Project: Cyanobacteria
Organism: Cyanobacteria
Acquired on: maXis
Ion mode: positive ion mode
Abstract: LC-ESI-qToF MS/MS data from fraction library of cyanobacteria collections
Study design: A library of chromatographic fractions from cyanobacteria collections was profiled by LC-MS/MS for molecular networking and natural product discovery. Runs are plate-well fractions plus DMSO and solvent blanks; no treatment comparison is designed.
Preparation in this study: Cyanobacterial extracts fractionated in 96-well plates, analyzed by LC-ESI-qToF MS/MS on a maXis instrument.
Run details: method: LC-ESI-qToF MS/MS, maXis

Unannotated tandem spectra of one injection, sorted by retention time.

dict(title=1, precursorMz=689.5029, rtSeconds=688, peaks={131.059: 62, 145.137: 48, 175.227: 55, 214.761: 63, 229.227: 60, 243.298: 53, 272.323: 50, 330.902: 54, 361.407: 52, 374.402: 66, 426.474: 48, 571.713: 54, 601.630: 54, 656.999: 66, 680.332: 57, 685.801: 90, 686.741: 75, 686.785: 100, 687.292: 53, 687.718: 80, 687.818: 84, 687.935: 70})

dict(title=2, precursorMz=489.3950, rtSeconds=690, peaks={122.156: 26, 159.044: 24, 200.104: 26, 217.026: 32, 227.057: 51, 285.013: 28, 296.328: 24, 305.047: 27, 305.298: 28, 312.706: 28, 352.963: 47, 420.468: 34, 422.436: 24, 455.890: 28, 467.498: 28, 472.029: 24, 481.076: 30, 486.045: 25, 486.675: 28, 486.743: 35, 487.481: 44, 487.559: 100})

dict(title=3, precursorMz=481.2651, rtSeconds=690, peaks={166.210: 31, 189.108: 26, 273.273: 31, 275.297: 30, 303.301: 33, 395.331: 28, 411.491: 29, 411.927: 36, 424.043: 23, 439.351: 29, 441.512: 100, 442.343: 35, 442.508: 26, 443.529: 29, 462.343: 31, 462.716: 28, 474.528: 23, 478.511: 44, 478.743: 30, 479.035: 26, 479.483: 33, 479.658: 26})

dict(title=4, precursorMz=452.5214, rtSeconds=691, peaks={107.137: 16, 113.154: 18, 187.126: 100, 188.130: 30, 223.219: 17, 229.074: 16, 269.979: 17, 311.957: 14, 318.826: 17, 337.322: 18, 359.404: 14, 360.428: 21, 384.217: 15, 384.970: 17, 385.361: 17, 403.431: 16, 409.443: 16, 449.459: 23, 449.510: 23, 449.545: 15, 450.521: 15, 450.910: 17})

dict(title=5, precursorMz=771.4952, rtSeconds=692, peaks={152.048: 11, 159.044: 20, 227.060: 100, 229.068: 17, 266.091: 11, 293.280: 14, 300.307: 14, 329.340: 12, 363.103: 19, 431.122: 28, 470.171: 12, 499.140: 53, 515.484: 11, 517.529: 13, 567.161: 13, 635.182: 13, 636.155: 12, 702.768: 13, 767.847: 14, 767.894: 13, 769.831: 22, 769.950: 14})

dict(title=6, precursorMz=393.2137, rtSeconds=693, peaks={121.044: 27, 130.049: 47, 157.179: 24, 159.038: 100, 162.178: 24, 167.115: 25, 195.226: 25, 202.106: 21, 227.066: 22, 228.234: 26, 251.177: 28, 296.291: 31, 306.036: 26, 307.368: 26, 327.389: 31, 361.139: 35, 387.800: 23, 390.293: 25, 390.372: 29, 390.797: 15, 391.358: 77, 391.399: 35})

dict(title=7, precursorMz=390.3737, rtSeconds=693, peaks={118.012: 94, 149.097: 100, 159.042: 67, 312.334: 67, 321.013: 69, 321.326: 75, 361.105: 88, 370.386: 73, 387.404: 75, 388.427: 67, 390.374: 69})

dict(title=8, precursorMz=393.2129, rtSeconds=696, peaks={157.184: 53, 159.040: 100, 188.088: 84, 337.355: 69, 345.406: 69, 362.362: 90, 390.450: 53, 391.395: 76, 391.437: 53})

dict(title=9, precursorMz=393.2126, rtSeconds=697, peaks={141.930: 86, 159.045: 79, 173.165: 100, 210.243: 75, 227.054: 77, 257.319: 68, 311.268: 64, 390.364: 66, 390.447: 62, 391.352: 91, 391.399: 79})

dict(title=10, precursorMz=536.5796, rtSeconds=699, peaks={107.139: 45, 130.047: 49, 137.161: 50, 160.048: 42, 185.000: 40, 227.066: 42, 266.096: 100, 290.294: 43, 328.684: 48, 432.134: 43, 439.402: 43, 454.005: 42, 455.546: 42, 494.766: 69, 495.606: 42, 502.010: 40, 516.715: 44, 517.738: 45, 520.704: 41, 534.569: 42, 534.818: 56, 536.576: 71})

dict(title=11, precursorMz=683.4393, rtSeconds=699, peaks={135.142: 41, 145.133: 39, 156.159: 45, 167.146: 42, 172.142: 37, 184.978: 40, 204.217: 52, 217.213: 40, 227.058: 100, 231.209: 42, 233.175: 36, 257.259: 42, 320.382: 37, 340.312: 50, 391.435: 50, 403.439: 55, 427.396: 41, 509.167: 39, 569.708: 37, 604.056: 46, 613.629: 56, 669.870: 40})

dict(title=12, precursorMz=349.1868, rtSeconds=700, peaks={92.047: 100, 148.160: 100, 183.101: 76, 215.073: 73, 227.057: 90, 314.889: 76, 344.311: 73, 347.343: 78, 347.384: 82})

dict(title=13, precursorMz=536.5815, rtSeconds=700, peaks={130.048: 75, 159.036: 59, 198.076: 76, 266.093: 96, 281.185: 64, 311.313: 59, 337.080: 53, 402.137: 52, 453.385: 55, 459.185: 60, 469.554: 72, 471.402: 71, 494.769: 77, 495.540: 53, 495.784: 59, 496.254: 63, 520.789: 71, 533.376: 53, 533.522: 57, 533.622: 61, 534.701: 53, 536.584: 100})

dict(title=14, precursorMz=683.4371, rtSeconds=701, peaks={146.185: 52, 167.184: 50, 189.190: 51, 195.829: 57, 236.240: 55, 284.284: 58, 285.211: 55, 295.082: 58, 305.246: 51, 339.331: 54, 341.116: 75, 374.391: 50, 389.035: 93, 409.914: 52, 502.299: 63, 521.539: 50, 619.688: 51, 653.554: 57, 668.880: 50, 680.776: 60, 681.693: 56, 681.761: 100})

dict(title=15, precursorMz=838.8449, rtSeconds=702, peaks={135.145: 11, 159.041: 18, 173.165: 10, 174.180: 10, 227.060: 100, 229.240: 12, 293.314: 12, 363.105: 21, 408.344: 11, 428.364: 11, 431.123: 28, 499.146: 15, 507.542: 12, 531.618: 12, 538.160: 15, 567.166: 19, 568.161: 12, 635.177: 14, 703.201: 33, 771.223: 18, 773.150: 11, 837.180: 12})

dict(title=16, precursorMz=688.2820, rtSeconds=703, peaks={113.086: 4, 227.003: 4, 272.761: 4, 289.209: 4, 363.004: 4, 421.339: 17, 422.342: 8, 423.357: 5, 431.021: 4, 507.391: 6, 521.414: 4, 522.426: 100, 523.428: 44, 524.426: 8, 556.990: 4, 684.601: 9, 684.812: 9, 685.533: 4, 685.599: 36, 685.730: 4, 685.814: 5, 686.604: 22})

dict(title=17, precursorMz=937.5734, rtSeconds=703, peaks={227.004: 31, 499.020: 13, 522.723: 18, 537.384: 33, 567.762: 15, 571.392: 22, 572.396: 50, 573.408: 27, 599.394: 86, 600.404: 26, 613.415: 18, 641.415: 41, 659.431: 100, 660.436: 41, 661.435: 30, 834.771: 14, 852.764: 14, 919.778: 26, 920.766: 22, 935.760: 25, 935.830: 17, 935.944: 19})

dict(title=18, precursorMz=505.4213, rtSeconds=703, peaks={91.001: 40, 93.092: 40, 107.118: 45, 135.111: 43, 141.107: 40, 153.098: 45, 159.006: 44, 166.165: 44, 169.106: 51, 230.174: 42, 241.160: 50, 277.246: 49, 289.740: 50, 293.233: 44, 333.283: 44, 378.272: 48, 428.499: 40, 437.345: 100, 496.925: 44, 499.462: 42, 502.556: 50, 503.468: 57})

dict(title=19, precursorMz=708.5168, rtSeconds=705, peaks={158.965: 11, 227.172: 10, 269.163: 10, 362.919: 11, 439.200: 19, 439.285: 10, 495.265: 100, 496.266: 32, 497.269: 19, 551.327: 30, 552.332: 18, 607.384: 14, 608.387: 12, 634.920: 11, 663.450: 68, 664.456: 19, 665.469: 10, 704.517: 19, 705.459: 13, 705.506: 21, 706.483: 10, 708.509: 61})

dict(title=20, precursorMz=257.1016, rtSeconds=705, peaks={48.928: 12, 149.103: 9, 157.083: 7, 200.010: 7, 208.920: 9, 255.126: 8, 255.190: 10, 257.099: 100})

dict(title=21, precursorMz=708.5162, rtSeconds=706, peaks={158.966: 6, 226.948: 10, 328.189: 7, 369.361: 7, 383.138: 8, 430.916: 6, 439.201: 27, 440.201: 11, 495.268: 100, 496.268: 32, 551.327: 47, 552.330: 22, 607.390: 17, 608.394: 14, 619.571: 9, 663.450: 49, 664.453: 21, 665.465: 9, 705.467: 7, 705.814: 8, 706.482: 6, 708.508: 61})

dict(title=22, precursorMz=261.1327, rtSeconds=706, peaks={259.079: 6, 259.121: 3, 259.202: 4, 261.130: 100})

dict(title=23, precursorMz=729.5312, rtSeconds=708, peaks={158.966: 10, 226.949: 16, 262.178: 5, 295.035: 5, 351.233: 6, 390.294: 5, 393.220: 5, 439.180: 8, 645.577: 13, 646.611: 5, 658.596: 6, 685.436: 100, 686.438: 75, 686.966: 6, 687.436: 34, 688.447: 10, 725.513: 7, 725.627: 5, 727.458: 35, 727.502: 41, 728.009: 32, 729.522: 50})

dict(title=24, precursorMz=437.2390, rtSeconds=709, peaks={163.000: 8, 164.945: 9, 184.894: 8, 215.093: 8, 245.091: 8, 252.047: 6, 301.208: 6, 303.190: 8, 305.169: 9, 320.861: 6, 321.857: 6, 337.276: 9, 358.150: 9, 371.172: 13, 392.393: 7, 396.416: 5, 400.249: 6, 434.295: 6, 434.361: 7, 435.216: 16, 435.338: 8, 437.234: 100})

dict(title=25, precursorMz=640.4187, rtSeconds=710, peaks={132.076: 15, 147.117: 27, 158.964: 18, 161.095: 15, 171.092: 15, 173.152: 15, 195.137: 14, 275.159: 17, 275.205: 15, 285.122: 15, 294.934: 16, 301.184: 16, 375.820: 15, 435.158: 15, 569.321: 39, 570.315: 15, 571.264: 15, 608.370: 15, 637.434: 14, 638.450: 20, 638.603: 29, 640.409: 100})

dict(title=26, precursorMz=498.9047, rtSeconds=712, peaks={120.009: 7, 158.964: 16, 159.965: 9, 162.046: 8, 164.064: 7, 165.090: 9, 226.951: 100, 227.950: 19, 283.176: 9, 292.965: 8, 294.943: 8, 362.932: 25, 430.898: 10, 433.214: 8, 455.312: 14, 457.320: 7, 495.568: 13, 496.314: 11, 496.549: 24, 497.313: 16, 497.368: 8, 497.380: 10})

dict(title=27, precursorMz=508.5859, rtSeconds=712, peaks={111.041: 5, 135.079: 6, 226.259: 7, 238.259: 6, 240.236: 6, 252.279: 6, 263.237: 6, 270.280: 9, 281.176: 6, 287.141: 5, 298.244: 5, 335.320: 7, 436.242: 6, 437.250: 6, 438.249: 7, 476.556: 7, 492.483: 12, 505.357: 5, 505.685: 5, 506.392: 5, 506.519: 5, 508.581: 100})

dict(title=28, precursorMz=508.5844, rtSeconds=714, peaks={111.083: 7, 189.904: 7, 201.954: 6, 226.954: 8, 270.315: 6, 271.290: 7, 288.153: 6, 303.297: 6, 332.141: 6, 340.154: 7, 375.943: 6, 438.251: 13, 438.855: 8, 439.147: 7, 440.934: 6, 464.352: 7, 492.553: 7, 506.230: 6, 506.298: 6, 506.396: 6, 506.436: 6, 508.581: 100})

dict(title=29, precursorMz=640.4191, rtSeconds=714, peaks={108.078: 15, 140.143: 18, 148.084: 15, 192.138: 18, 226.955: 20, 228.962: 16, 245.094: 18, 255.293: 27, 287.148: 15, 446.115: 16, 449.176: 18, 466.533: 15, 554.296: 21, 559.247: 16, 569.316: 22, 577.496: 17, 596.352: 18, 637.392: 15, 638.405: 20, 638.522: 25, 638.701: 27, 640.414: 100})

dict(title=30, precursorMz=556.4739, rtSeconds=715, peaks={127.117: 44, 135.081: 37, 218.973: 31, 227.002: 84, 240.154: 28, 258.288: 35, 303.268: 40, 311.388: 28, 352.976: 29, 370.345: 31, 490.557: 31, 491.338: 40, 491.545: 41, 496.398: 43, 508.597: 30, 514.490: 35, 537.944: 44, 553.427: 45, 553.505: 40, 554.006: 100, 554.497: 57, 556.470: 44})

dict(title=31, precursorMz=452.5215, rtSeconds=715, peaks={135.146: 76, 149.063: 82, 151.895: 75, 171.044: 65, 218.970: 75, 261.088: 95, 269.210: 78, 315.221: 64, 363.008: 64, 384.290: 100, 385.266: 53, 388.351: 64, 441.449: 69, 449.363: 75, 450.400: 67, 450.441: 82})

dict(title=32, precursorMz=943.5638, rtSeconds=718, peaks={227.058: 15, 235.201: 9, 545.501: 10, 571.501: 67, 572.508: 45, 573.522: 20, 574.523: 11, 589.519: 51, 590.530: 17, 591.535: 11, 605.520: 9, 615.512: 19, 616.516: 10, 621.566: 31, 622.558: 9, 633.529: 22, 647.550: 37, 648.549: 19, 665.571: 100, 666.573: 50, 667.583: 12, 668.580: 10})

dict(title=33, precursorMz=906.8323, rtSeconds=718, peaks={107.004: 11, 155.182: 11, 227.057: 100, 228.062: 14, 255.013: 11, 285.993: 11, 295.075: 10, 363.098: 20, 431.117: 14, 470.147: 16, 471.964: 11, 520.489: 12, 569.494: 13, 635.175: 29, 703.195: 20, 771.221: 25, 775.897: 12, 839.222: 13, 885.965: 18, 903.985: 41, 905.002: 20, 905.117: 11})

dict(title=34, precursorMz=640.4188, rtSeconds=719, peaks={155.140: 57, 159.042: 49, 174.218: 55, 198.068: 54, 199.092: 64, 227.054: 78, 229.222: 51, 232.207: 49, 253.302: 54, 331.359: 45, 337.095: 49, 360.397: 50, 437.180: 52, 464.756: 48, 511.797: 49, 546.275: 47, 547.793: 52, 554.556: 76, 562.629: 49, 569.588: 100, 637.698: 65, 638.696: 69})

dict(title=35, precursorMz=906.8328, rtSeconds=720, peaks={159.037: 22, 201.055: 13, 216.235: 12, 227.059: 100, 295.074: 14, 363.096: 24, 471.549: 12, 515.474: 16, 519.466: 12, 520.503: 12, 553.633: 11, 567.158: 12, 631.546: 13, 632.569: 12, 633.756: 12, 635.182: 26, 703.186: 31, 771.220: 25, 890.142: 12, 903.920: 12, 903.983: 38, 904.993: 25})

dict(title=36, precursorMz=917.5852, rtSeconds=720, peaks={227.056: 14, 503.484: 16, 535.484: 12, 538.496: 11, 551.523: 63, 552.531: 36, 553.527: 19, 565.507: 33, 566.375: 13, 582.525: 13, 583.520: 15, 593.524: 28, 607.540: 10, 625.557: 100, 626.569: 31, 639.588: 23, 641.576: 13, 642.567: 24, 643.580: 61, 644.581: 19, 904.989: 11, 914.958: 11})

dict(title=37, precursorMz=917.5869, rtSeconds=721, peaks={159.041: 20, 227.059: 52, 363.099: 18, 448.124: 18, 503.481: 30, 504.478: 22, 548.494: 24, 551.526: 100, 552.533: 54, 553.538: 25, 579.530: 24, 607.545: 30, 625.563: 28, 626.559: 20, 627.573: 18, 639.578: 39, 643.588: 18, 831.974: 17, 915.008: 20, 915.049: 29, 915.289: 19, 915.823: 17})

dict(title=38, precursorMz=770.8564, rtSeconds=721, peaks={133.147: 11, 159.041: 40, 171.204: 11, 193.177: 11, 227.057: 100, 266.087: 14, 363.100: 39, 371.349: 11, 402.131: 17, 423.184: 10, 431.116: 55, 432.127: 14, 467.077: 10, 486.212: 12, 499.138: 41, 567.162: 38, 635.177: 32, 702.735: 11, 721.853: 11, 724.733: 11, 767.898: 12, 768.843: 15})

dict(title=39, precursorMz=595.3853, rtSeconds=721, peaks={185.163: 45, 201.055: 45, 201.143: 48, 227.055: 82, 228.187: 50, 251.004: 44, 275.295: 48, 303.295: 40, 328.384: 40, 390.136: 38, 431.122: 66, 459.374: 40, 468.403: 40, 525.532: 100, 534.858: 40, 548.880: 40, 553.713: 48, 554.708: 46, 555.722: 80, 555.771: 38, 593.038: 46, 593.621: 42})

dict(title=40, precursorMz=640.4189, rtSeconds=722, peaks={137.122: 61, 160.122: 68, 165.094: 62, 207.233: 68, 227.056: 67, 259.198: 67, 303.295: 65, 335.012: 62, 335.311: 62, 343.426: 61, 467.770: 96, 503.464: 67, 508.399: 64, 513.524: 67, 551.537: 64, 569.577: 99, 571.595: 64, 576.761: 74, 591.580: 62, 637.836: 87, 638.825: 100, 638.901: 65})

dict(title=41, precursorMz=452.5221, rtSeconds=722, peaks={122.127: 55, 210.178: 64, 217.026: 77, 252.996: 59, 261.150: 53, 271.054: 67, 356.362: 58, 385.316: 45, 385.363: 71, 413.474: 100})

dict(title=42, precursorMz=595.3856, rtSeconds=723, peaks={159.037: 45, 184.982: 42, 185.177: 26, 227.057: 57, 241.901: 21, 283.253: 27, 295.073: 25, 363.102: 33, 427.491: 22, 431.117: 50, 492.777: 60, 525.539: 100, 536.826: 32, 553.713: 31, 554.713: 34, 555.718: 23, 574.774: 21, 578.905: 23, 592.720: 22, 593.645: 22, 593.707: 35, 593.801: 25})

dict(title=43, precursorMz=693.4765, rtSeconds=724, peaks={141.118: 87, 148.062: 54, 153.163: 58, 198.068: 50, 213.169: 58, 227.060: 75, 228.241: 60, 242.273: 54, 277.234: 52, 301.208: 76, 326.374: 55, 363.091: 55, 387.455: 49, 409.440: 81, 412.385: 83, 419.420: 55, 423.974: 68, 465.481: 54, 499.118: 62, 577.506: 52, 691.100: 100, 691.791: 69})

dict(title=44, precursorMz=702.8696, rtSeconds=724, peaks={159.039: 32, 213.206: 10, 227.058: 100, 228.058: 16, 228.091: 11, 266.079: 14, 331.327: 13, 363.095: 27, 387.467: 11, 402.130: 11, 430.426: 9, 431.116: 62, 449.486: 11, 499.130: 12, 569.588: 14, 637.783: 11, 659.839: 10, 669.523: 10, 699.757: 13, 699.801: 13, 699.928: 18, 700.916: 11})

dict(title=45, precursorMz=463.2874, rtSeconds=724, peaks={159.037: 100, 161.047: 39, 166.173: 57, 179.158: 42, 191.820: 35, 215.986: 36, 227.057: 99, 231.213: 36, 257.157: 41, 285.936: 36, 295.076: 72, 300.991: 39, 325.214: 45, 337.315: 35, 371.425: 34, 384.342: 37, 393.398: 74, 394.402: 51, 431.117: 39, 459.083: 35, 461.454: 39, 461.510: 70})

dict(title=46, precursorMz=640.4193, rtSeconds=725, peaks={122.158: 44, 159.040: 48, 164.182: 42, 183.072: 42, 201.041: 52, 261.227: 47, 402.141: 44, 431.141: 58, 455.903: 45, 479.763: 45, 492.783: 53, 493.570: 44, 542.133: 48, 569.584: 100, 570.586: 76, 573.747: 54, 589.852: 62, 597.691: 43, 637.013: 64, 637.677: 68, 637.802: 93, 637.883: 55})

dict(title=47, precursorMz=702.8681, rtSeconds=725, peaks={159.038: 27, 190.109: 6, 227.059: 75, 266.085: 8, 287.284: 6, 295.081: 12, 327.396: 9, 363.099: 47, 431.117: 100, 432.122: 7, 432.178: 6, 499.136: 33, 532.126: 6, 544.095: 6, 567.154: 25, 569.597: 6, 663.765: 8, 685.513: 7, 699.842: 10, 699.921: 60, 700.810: 8, 700.924: 21})

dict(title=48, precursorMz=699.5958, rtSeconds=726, peaks={159.037: 51, 173.179: 13, 220.282: 15, 227.060: 100, 237.248: 19, 257.214: 13, 284.960: 20, 351.377: 20, 360.171: 19, 361.422: 13, 363.098: 19, 376.402: 17, 431.116: 63, 439.539: 15, 499.137: 27, 566.731: 15, 567.160: 30, 583.785: 17, 635.210: 16, 640.026: 16, 697.788: 18, 697.850: 28})

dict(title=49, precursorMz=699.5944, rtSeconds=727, peaks={150.199: 10, 159.041: 33, 185.220: 11, 187.233: 10, 189.100: 11, 212.037: 11, 217.108: 10, 227.059: 100, 228.058: 11, 295.076: 13, 296.123: 11, 363.097: 29, 367.453: 13, 431.119: 55, 499.137: 29, 503.352: 10, 567.144: 15, 630.693: 14, 633.010: 10, 665.830: 11, 670.275: 14, 697.811: 15})

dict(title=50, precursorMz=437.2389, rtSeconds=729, peaks={135.122: 56, 159.037: 100, 175.115: 44, 189.103: 68, 301.316: 49, 302.131: 47, 311.268: 61, 371.333: 47, 374.138: 51, 379.374: 47, 395.401: 33, 412.979: 58, 435.475: 46})

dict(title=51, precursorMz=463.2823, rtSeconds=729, peaks={159.036: 30, 168.116: 30, 185.019: 36, 227.057: 60, 228.061: 26, 229.015: 26, 277.303: 30, 347.700: 43, 349.346: 30, 351.370: 33, 390.399: 26, 393.396: 100, 394.405: 43, 419.510: 32, 420.513: 27, 445.977: 32, 460.496: 27, 461.141: 28, 461.385: 37, 461.475: 36})

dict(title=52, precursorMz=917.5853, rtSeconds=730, peaks={538.383: 4, 547.363: 5, 548.350: 4, 550.399: 4, 551.396: 100, 552.399: 61, 553.407: 20, 554.405: 5, 579.399: 11, 580.392: 3, 606.390: 4, 607.400: 10, 608.397: 4, 639.432: 22, 640.426: 6, 641.443: 5, 830.765: 22, 831.766: 8, 832.775: 5})

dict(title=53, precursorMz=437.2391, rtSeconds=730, peaks={163.036: 64, 184.932: 71, 252.943: 60, 320.944: 73, 338.281: 73, 371.251: 55, 372.255: 78, 434.243: 91, 434.306: 91, 435.310: 95, 435.384: 100})

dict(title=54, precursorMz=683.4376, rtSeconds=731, peaks={139.139: 46, 159.008: 83, 171.106: 49, 227.009: 54, 266.039: 50, 288.192: 52, 332.046: 44, 381.000: 49, 402.321: 43, 403.344: 43, 410.189: 52, 431.018: 44, 431.357: 47, 439.308: 48, 501.414: 55, 520.699: 45, 546.610: 44, 613.472: 49, 614.490: 65, 681.538: 100, 681.587: 51, 681.676: 68})

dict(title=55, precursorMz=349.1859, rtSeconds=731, peaks={135.111: 58, 206.099: 68, 219.235: 53, 235.183: 58, 281.694: 63, 304.226: 54, 339.010: 62, 345.365: 50, 347.235: 100, 347.295: 61})

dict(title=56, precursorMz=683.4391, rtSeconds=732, peaks={179.126: 55, 223.193: 67, 227.016: 100, 292.342: 53, 310.998: 60, 327.225: 63, 331.249: 82, 343.227: 57, 345.162: 48, 352.982: 49, 376.032: 49, 409.233: 49, 468.542: 60, 477.077: 51, 546.606: 53, 551.991: 53, 613.511: 64, 622.627: 52, 646.604: 59, 663.619: 68, 681.670: 63, 681.708: 61})

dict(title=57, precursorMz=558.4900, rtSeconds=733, peaks={122.124: 54, 123.120: 51, 216.970: 50, 217.165: 73, 227.006: 54, 230.979: 73, 246.034: 52, 295.009: 50, 333.320: 50, 335.989: 56, 336.891: 52, 354.059: 65, 363.017: 88, 386.935: 50, 444.187: 68, 493.396: 50, 513.487: 54, 550.844: 79, 555.448: 100, 555.967: 50, 556.485: 98, 558.490: 56})

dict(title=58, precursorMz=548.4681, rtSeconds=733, peaks={175.996: 15, 204.960: 15, 254.247: 16, 270.305: 88, 271.306: 36, 298.344: 76, 299.341: 14, 300.344: 14, 326.378: 100, 327.387: 38, 379.241: 15, 401.829: 14, 481.036: 16, 481.375: 32, 482.374: 15, 509.669: 16, 517.278: 14, 545.494: 14, 545.694: 17, 546.498: 20, 546.555: 24, 546.611: 26})

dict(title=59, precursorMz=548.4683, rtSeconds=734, peaks={237.983: 4, 270.243: 53, 271.245: 12, 278.330: 4, 282.318: 4, 298.274: 34, 299.282: 10, 299.355: 4, 314.345: 4, 326.303: 29, 327.308: 7, 328.306: 5, 347.198: 4, 453.272: 4, 481.263: 6, 520.579: 4, 532.515: 5, 545.370: 9, 545.540: 6, 546.312: 6, 546.374: 4, 548.463: 100})

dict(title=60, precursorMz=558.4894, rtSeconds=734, peaks={188.986: 5, 226.951: 6, 231.924: 5, 255.242: 6, 281.289: 7, 287.984: 5, 298.286: 5, 326.299: 6, 335.144: 6, 357.143: 5, 397.192: 5, 422.958: 5, 488.266: 6, 510.084: 5, 555.383: 7, 555.503: 5, 556.320: 7, 556.479: 6, 558.487: 100})

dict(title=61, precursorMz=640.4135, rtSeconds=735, peaks={146.126: 37, 156.082: 36, 158.960: 30, 162.936: 30, 186.089: 32, 215.969: 37, 226.952: 37, 265.969: 30, 267.972: 32, 268.207: 35, 283.261: 31, 294.928: 32, 298.276: 31, 301.214: 42, 364.930: 37, 430.907: 32, 498.957: 35, 499.318: 46, 569.314: 50, 636.425: 37, 638.492: 38, 640.413: 100})

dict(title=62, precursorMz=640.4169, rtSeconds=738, peaks={122.096: 15, 135.082: 16, 166.028: 15, 167.014: 17, 270.245: 18, 297.156: 15, 326.328: 18, 401.933: 14, 481.262: 18, 493.545: 17, 502.232: 17, 527.492: 17, 552.274: 20, 557.265: 15, 558.289: 19, 570.326: 26, 594.548: 27, 605.554: 23, 637.402: 16, 637.454: 24, 638.673: 24, 640.408: 100})

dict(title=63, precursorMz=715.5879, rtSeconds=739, peaks={158.973: 9, 163.041: 12, 168.055: 10, 216.924: 8, 226.949: 8, 333.122: 10, 362.928: 21, 407.239: 9, 477.348: 12, 507.128: 9, 509.295: 11, 586.866: 9, 610.886: 12, 711.436: 20, 711.665: 11, 712.412: 13, 712.664: 12, 713.581: 9, 713.657: 14, 713.696: 12, 713.756: 10, 715.584: 100})
